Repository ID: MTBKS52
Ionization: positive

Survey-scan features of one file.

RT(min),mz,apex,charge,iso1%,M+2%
0.70,151.036,1.2e2,-,-,-
0.70,410.916,9.6e1,-,-,-
0.71,109.998,8.0e2,-,-,-
0.71,223.985,4.9e2,-,-,-
0.71,213.912,4.4e2,-,-,-
0.71,640.878,4.3e2,-,-,-
0.71,140.960,3.9e2,-,-,-
0.71,669.828,3.8e2,-,-,-
0.71,671.829,3.8e2,1,64,45
0.71,112.005,3.6e2,-,-,-
0.71,111.007,3.5e2,-,-,-
0.71,638.875,3.3e2,-,-,-
0.71,641.868,3.1e2,-,-,-
0.71,670.831,3.0e2,-,-,-
0.71,639.877,2.7e2,-,-,-
0.71,413.876,2.6e2,-,-,-
0.71,382.922,2.5e2,-,-,-
0.71,642.864,2.5e2,-,-,-
0.71,184.960,1.8e2,-,-,-
0.71,700.781,1.7e2,-,-,-
0.71,231.924,1.6e2,-,-,-
0.71,643.852,1.6e2,-,-,-
0.71,183.962,1.5e2,-,-,-
0.71,702.779,1.5e2,1,67,-
0.71,383.925,1.4e2,-,-,-
0.71,268.945,1.4e2,-,-,-
0.71,214.914,1.4e2,-,-,-
0.71,202.970,1.3e2,-,-,-
0.72,254.938,3.7e2,-,-,-
0.72,200.971,3.5e2,-,-,-
0.72,224.990,1.9e2,-,-,-
0.72,225.986,1.9e2,1,21,-
0.72,384.922,1.6e2,-,-,-
0.72,114.987,1.6e2,-,-,-
0.72,112.967,1.6e2,1,12,-
0.72,128.019,1.4e2,-,-,-
0.72,701.788,1.3e2,-,-,-
0.72,414.881,1.3e2,-,-,-
0.72,201.974,1.2e2,-,-,-
0.73,415.875,1.3e2,-,-,-
0.73,385.910,9.7e1,-,-,-
0.74,299.898,1.4e2,-,-,-
0.76,320.861,1.2e3,1,20,-
0.76,351.815,5.5e2,-,-,-
0.76,236.903,2.9e2,-,-,-
0.78,274.872,3.0e2,-,-,-
0.78,526.751,2.8e2,-,-,-
0.78,442.793,2.2e2,-,-,-
0.79,632.644,3.9e2,-,-,-
0.79,716.606,3.6e2,-,-,-
0.79,800.566,2.6e2,-,-,-
0.79,802.564,1.9e2,-,-,-
0.79,808.533,1.2e2,-,-,-
0.79,290.842,3.2e3,-,-,-
0.79,292.842,1.2e3,-,-,-
0.79,122.922,1.2e3,-,-,-
0.79,542.724,7.6e2,-,-,-
0.79,458.765,6.8e2,-,-,-
0.79,208.883,5.9e2,-,-,-
0.79,544.725,4.1e2,-,-,-
0.79,460.763,3.1e2,-,-,-
0.79,124.923,2.5e2,-,-,-
0.79,954.506,1.1e2,-,-,-
0.80,622.627,1.2e2,-,-,-
0.81,112.895,6.5e2,-,-,-
0.81,114.893,3.4e2,-,-,-
0.82,208.970,1.1e3,-,-,-
0.82,222.987,5.0e2,-,-,-
0.82,204.869,3.8e2,-,-,-
0.82,210.970,1.9e2,-,-,-
0.83,222.027,1.6e2,-,-,-
0.84,185.031,6.1e2,-,-,-
0.84,171.016,2.9e2,-,-,-
0.85,130.046,4.8e2,1,12,-
0.85,102.054,1.5e2,-,-,-
0.85,186.020,1.4e2,-,-,-
0.86,148.057,5.1e2,1,10,-
0.86,104.069,1.8e2,-,-,-
0.87,147.074,3.4e2,-,-,-
0.87,219.025,3.1e2,-,-,-
0.87,215.017,1.4e2,-,-,-
0.89,455.109,9.8e2,-,-,-
0.90,138.052,3.6e2,-,-,-
0.90,517.002,1.3e2,-,-,-
0.90,295.064,1.3e2,-,-,-
0.92,543.125,9.8e2,1,25,15
0.92,325.109,4.8e2,1,15,-
0.92,490.174,4.0e2,-,-,-
0.92,489.188,2.6e2,-,-,-
0.92,161.091,1.4e2,-,-,-
0.93,348.065,8.3e2,1,15,-
0.93,276.114,7.3e2,-,-,-
0.93,335.060,4.1e2,-,-,-
0.93,1065.307,3.0e2,-,-,-
0.93,503.204,1.9e2,-,-,-
0.93,1407.419,1.9e2,1,74,-
0.93,484.109,1.4e2,-,-,-
0.93,123.055,1.4e2,-,-,-
0.93,145.049,1.2e2,-,-,-
0.93,325.039,1.2e2,-,-,-
0.94,381.061,4.0e3,-,-,-
0.94,382.070,1.3e3,-,-,-
0.94,383.072,1.0e3,1,17,-
0.94,723.188,7.2e2,1,27,18
0.94,365.100,6.2e2,1,16,-
0.94,514.122,1.1e2,-,-,-
0.94,738.144,1.0e2,-,-,-
0.95,460.197,3.3e2,1,24,-
0.96,118.084,2.9e2,-,-,-
0.96,585.100,1.1e2,1,28,-
0.96,859.107,1.1e2,1,33,36
0.97,242.986,7.0e2,-,-,-
0.97,623.056,2.2e2,1,22,-
0.97,516.997,1.7e2,-,-,-
0.98,277.030,2.7e2,1,12,-
0.98,280.943,1.7e2,-,-,-
1.25,276.114,1.2e2,-,-,-
1.33,118.084,2.5e2,1,8,-
1.34,348.065,7.9e2,1,19,-
1.34,484.111,2.2e2,1,28,-
1.34,277.030,1.7e2,-,-,-
1.44,150.058,1.5e2,1,10,-
1.44,133.031,1.0e2,-,-,-
1.51,242.988,2.6e2,-,-,-
1.51,169.012,2.2e2,-,-,-
1.51,227.014,1.5e2,-,-,-
1.54,393.979,2.6e2,1,17,-
1.54,437.970,2.0e2,-,-,-
1.54,438.975,1.7e2,-,-,-
1.55,139.001,2.0e2,1,10,-
1.55,129.017,2.0e2,-,-,-
1.55,215.017,1.1e2,-,-,-
1.61,337.085,1.2e2,1,22,-
1.80,123.041,4.0e2,-,-,-
1.82,643.163,3.1e2,1,29,-
1.82,322.080,3.0e2,2,32,-
1.82,330.057,2.5e2,1,13,-
1.84,332.130,2.5e2,-,-,-
1.85,113.033,1.3e2,-,-,-
1.89,182.076,6.6e2,1,16,-
1.89,165.051,5.2e2,-,-,-
1.89,136.073,3.0e2,1,13,-
1.89,307.076,1.8e2,2,33,-
1.89,101.022,1.7e2,-,-,-
1.89,147.042,1.1e2,-,-,-
1.89,613.155,2.0e2,-,-,-
1.89,346.050,2.0e2,-,-,-
1.89,269.161,1.2e2,-,-,-
1.89,152.056,1.1e2,-,-,-
1.96,132.098,4.2e2,-,-,-
1.96,348.067,3.1e2,-,-,-
1.99,269.106,6.2e2,1,16,-
1.99,136.058,5.4e2,1,10,-
2.05,132.095,6.1e2,-,-,-
2.05,152.054,3.8e2,1,9,-
2.05,284.096,2.3e2,1,14,-
2.12,346.109,1.3e2,1,22,-
2.17,229.152,1.2e2,-,-,-
2.18,261.143,1.1e2,-,-,-
2.27,203.138,9.9e1,-,-,-
2.43,305.120,1.3e2,-,-,-
2.46,247.129,1.1e2,-,-,-
2.55,167.089,2.5e2,-,-,-
2.55,121.083,2.0e2,-,-,-
2.64,384.111,3.6e2,1,18,-
2.67,281.148,1.4e2,1,19,-
2.71,242.099,1.1e2,-,-,-
2.72,220.117,3.1e2,1,18,-
2.73,219.132,2.6e2,-,-,-
2.90,235.144,9.9e1,-,-,-
2.91,363.161,1.0e2,-,-,-
2.93,474.168,6.1e2,1,28,5
2.93,319.133,2.4e2,-,-,-
3.05,501.118,3.3e2,-,-,-
3.10,235.141,3.2e2,-,-,-
3.10,231.168,1.1e2,-,-,-
3.11,229.154,1.1e2,-,-,-
3.14,448.188,7.5e2,1,29,-
3.20,205.093,5.4e2,-,-,-
3.20,189.071,2.4e2,-,-,-
3.21,593.189,1.3e2,-,-,-
3.23,307.166,1.6e2,-,-,-
3.26,561.235,3.6e2,1,31,-
3.31,359.226,1.2e2,-,-,-
3.34,757.211,1.0e2,-,-,-
3.35,231.168,3.5e2,-,-,-
3.43,449.160,1.4e2,-,-,-
3.47,787.225,1.3e2,-,-,-
3.51,611.155,2.2e2,-,-,-
3.56,347.126,3.2e2,1,19,-
3.57,438.186,1.9e2,1,19,-
3.60,603.127,1.7e2,1,31,-
3.60,1214.196,1.1e2,1,95,-
3.61,582.148,3.3e3,1,31,8
3.61,1161.280,5.3e2,1,57,23
3.61,563.133,2.3e2,1,27,-
3.61,580.137,2.2e2,-,-,-
3.61,1741.431,1.8e2,1,81,-
3.61,613.137,1.3e2,-,-,-
3.61,579.126,1.2e2,-,-,-
3.62,613.130,1.4e2,-,-,-
3.65,177.055,1.4e2,-,-,-
3.67,449.104,1.6e2,-,-,-
3.67,467.113,1.3e2,-,-,-
3.71,401.156,1.0e2,-,-,-
3.77,408.174,1.2e2,-,-,-
3.79,595.159,3.3e2,1,27,-
3.79,265.152,1.1e2,-,-,-
3.81,581.123,6.5e3,-,-,-
3.81,1741.422,1.6e2,-,-,-
3.81,580.136,2.2e2,-,-,-
3.81,579.131,1.2e2,-,-,-
3.81,293.113,1.1e2,-,-,-
3.84,727.202,1.4e2,-,-,-
3.85,603.127,1.8e2,-,-,-
3.86,408.173,1.3e2,-,-,-
3.86,1183.265,9.7e1,-,-,-
3.86,582.148,3.3e3,1,31,8
3.86,1161.286,4.5e2,1,60,25
3.86,563.136,3.3e2,1,32,-
3.86,613.137,1.8e2,-,-,-
3.86,1741.423,1.6e2,1,83,-
3.87,245.183,2.5e2,1,21,-
3.87,1725.437,1.0e2,-,-,-
3.88,1145.291,2.3e2,1,51,-
3.89,566.151,2.8e3,1,31,7
3.89,547.140,2.5e2,-,-,-
3.89,587.130,1.4e2,-,-,-
3.89,1129.301,9.6e1,-,-,-
3.90,233.082,1.3e2,-,-,-
3.92,463.176,1.4e2,-,-,-
3.92,449.102,5.5e2,1,25,-
3.92,1831.455,2.2e2,1,86,46
3.92,611.739,1.0e2,-,-,-
3.93,612.158,5.6e3,1,36,9
3.93,1221.303,4.9e2,-,-,-
3.93,610.147,3.3e2,-,-,-
3.93,612.724,2.2e2,-,-,-
3.93,613.919,1.7e2,-,-,-
3.93,665.073,1.7e2,1,35,27
3.93,1274.222,1.6e2,-,-,-
3.93,611.873,1.4e2,-,-,-
3.94,609.139,2.1e2,-,-,-
3.94,633.136,2.0e2,1,28,-
3.94,664.065,1.7e2,-,-,-
3.94,1243.293,1.0e2,-,-,-
3.95,643.150,2.1e2,1,27,12
3.95,515.132,1.4e2,-,-,-
3.97,757.206,1.3e2,-,-,-
4.00,595.160,5.7e2,1,31,10
4.01,337.054,1.5e2,1,22,-
4.03,652.801,2.2e2,2,65,-
4.06,245.183,2.7e2,-,-,-
4.06,547.139,1.9e2,-,-,-
4.06,587.126,1.9e2,-,-,-
4.07,566.152,2.5e3,1,29,-
4.08,727.202,2.3e2,1,28,-
4.08,341.079,2.7e2,-,-,-
4.08,730.039,2.6e2,1,63,22
4.08,677.128,2.0e2,-,-,-
4.08,1068.104,1.9e2,1,83,36
4.08,1406.165,1.5e2,1,92,51
4.08,699.114,1.2e2,-,-,-
4.08,434.012,1.1e2,-,-,-
4.09,787.220,1.5e2,-,-,-
4.09,437.984,1.1e2,1,20,-
4.12,450.104,1.1e3,1,29,-
4.12,448.096,1.7e2,-,-,-
4.13,431.094,1.2e2,-,-,-
4.14,773.183,2.7e2,-,-,-
4.16,566.152,3.7e3,1,30,6
4.16,547.139,4.5e2,1,30,9
4.16,587.132,2.3e2,1,29,11
4.16,1693.452,1.4e2,1,90,-
4.16,1151.279,1.4e2,1,62,-
4.17,1129.298,2.0e2,1,55,22
4.17,1182.205,1.0e2,1,103,-
4.29,596.163,5.3e3,1,36,8
4.29,433.107,6.5e2,1,27,-
4.29,648.074,2.0e2,-,-,-
4.29,597.403,1.7e2,2,79,-
4.29,598.388,1.2e2,-,-,-
4.29,1212.294,1.1e2,1,46,18
4.30,596.710,2.2e2,-,-,-
4.30,1242.235,1.9e2,1,80,45
4.30,617.140,2.8e2,1,29,-
4.30,649.078,1.6e2,1,40,-
4.30,552.304,1.1e2,1,38,-
4.34,480.215,8.7e2,1,30,6
4.39,758.190,5.8e3,1,32,8
4.39,565.149,3.1e2,1,32,-
4.39,1513.374,2.1e2,-,-,-
4.40,756.184,1.5e2,-,-,-
4.41,1543.389,1.1e2,-,-,-
4.42,787.197,7.0e3,1,39,13
4.42,626.173,5.6e3,1,33,9
4.42,482.231,5.9e2,1,31,13
4.42,1411.364,1.7e2,-,-,-
4.42,1302.244,1.0e2,1,77,59
4.43,463.116,3.4e2,1,25,-
4.43,647.153,2.0e2,1,31,-
4.43,626.955,1.5e2,-,-,-
4.43,679.089,1.2e2,1,36,-
4.43,628.975,1.1e2,-,-,-
4.43,819.187,1.1e2,1,39,-
4.44,678.085,1.4e2,-,-,-
4.47,480.217,7.6e2,1,27,-
4.47,579.167,9.6e1,1,38,-
4.51,482.233,4.3e2,-,-,-
4.51,771.205,1.4e2,1,46,-
4.52,801.219,1.3e2,-,-,-
4.52,653.128,2.6e2,-,-,-
4.53,683.137,1.7e3,1,33,11
4.53,715.132,1.2e2,1,30,-
4.54,279.170,1.4e2,-,-,-
4.56,433.106,8.3e2,1,26,6
4.58,757.195,3.4e2,-,-,-
4.58,609.178,9.6e1,-,-,-
4.59,787.201,2.9e2,1,38,-
4.62,581.150,1.0e2,-,-,-
4.63,347.163,2.8e2,1,18,-
4.64,339.065,5.5e2,-,-,-
4.64,340.074,1.3e2,-,-,-
4.65,341.136,2.5e2,-,-,-
4.65,520.189,1.1e2,-,-,-
4.65,358.135,1.0e2,-,-,-
4.66,503.184,1.1e3,1,31,10
4.66,311.124,3.5e2,-,-,-
4.66,323.125,2.6e2,1,17,-
4.66,593.146,2.6e2,1,31,-
4.66,543.178,2.3e2,-,-,-
4.66,538.223,1.6e2,-,-,-
4.67,757.190,1.3e3,1,40,12
4.68,787.201,2.6e2,-,-,-
4.68,147.043,1.4e2,-,-,-
4.72,463.117,9.0e2,1,26,8
4.74,449.102,6.4e2,1,24,-
4.74,339.069,2.4e2,-,-,-
4.75,655.178,1.0e2,-,-,-
4.76,479.112,2.3e2,-,-,-
4.77,321.056,2.7e2,-,-,-
4.78,577.149,9.8e1,-,-,-
4.85,823.198,1.5e2,-,-,-
4.85,802.221,4.0e3,1,33,8
4.85,763.177,1.1e2,1,42,-
4.86,741.186,8.9e3,1,37,11
4.86,1541.401,1.1e2,1,81,49
4.87,771.181,1.1e4,-,-,-
4.87,331.074,8.8e2,1,22,-
4.87,493.128,8.7e2,1,26,6
4.88,772.207,6.6e3,1,32,8
4.89,793.188,2.2e2,-,-,-
4.90,385.125,1.3e2,-,-,-
4.91,655.181,6.0e2,1,33,9
4.91,347.072,2.0e2,-,-,-
4.91,509.124,9.7e1,-,-,-
4.95,515.149,4.7e2,1,32,-
4.95,595.165,1.2e2,1,39,-
5.00,671.184,1.5e2,-,-,-
5.04,639.182,3.0e3,1,33,10
5.06,655.183,1.4e2,1,37,-
5.07,609.173,2.6e2,-,-,-
5.09,509.122,1.0e2,-,-,-
5.10,577.148,9.4e2,1,31,10
5.12,625.169,7.1e2,1,34,9
5.12,447.179,3.1e2,1,18,-
5.12,741.194,1.4e3,1,39,12
5.12,317.026,1.1e2,1,20,-
5.16,801.215,2.8e2,1,47,15
5.18,771.204,1.2e3,1,42,-
5.18,639.188,1.1e2,1,43,-
5.23,357.128,1.0e2,-,-,-
5.23,353.080,7.1e2,1,18,-
5.26,859.184,1.1e3,1,41,-
5.29,495.135,7.6e2,1,20,-
5.29,331.078,1.5e2,1,26,-
5.30,493.107,4.8e3,-,-,-
5.30,985.250,2.5e3,1,48,17
5.30,494.121,2.4e3,-,-,-
5.30,1038.173,1.6e2,1,72,-
5.31,492.119,1.9e2,-,-,-
5.32,829.175,1.8e2,1,43,18
5.33,463.116,5.5e2,1,27,-
5.33,214.178,2.0e2,-,-,-
5.34,507.107,3.1e2,1,25,-
5.45,158.961,9.9e1,-,-,-
5.47,659.190,1.6e2,1,35,-
5.50,744.205,1.6e2,-,-,-
5.51,831.223,6.0e2,-,-,-
5.52,493.126,9.7e2,1,27,6
5.53,515.146,4.9e2,1,32,-
5.54,719.208,1.5e3,1,36,12
5.54,689.200,1.2e3,1,34,12
5.54,759.203,3.0e2,1,40,19
5.54,754.250,1.7e2,1,43,-
5.57,801.216,1.3e2,-,-,-
5.64,659.191,2.6e2,1,44,-
5.65,719.211,2.0e2,1,40,-
5.66,599.298,1.2e2,-,-,-
5.67,801.217,7.2e2,1,41,-
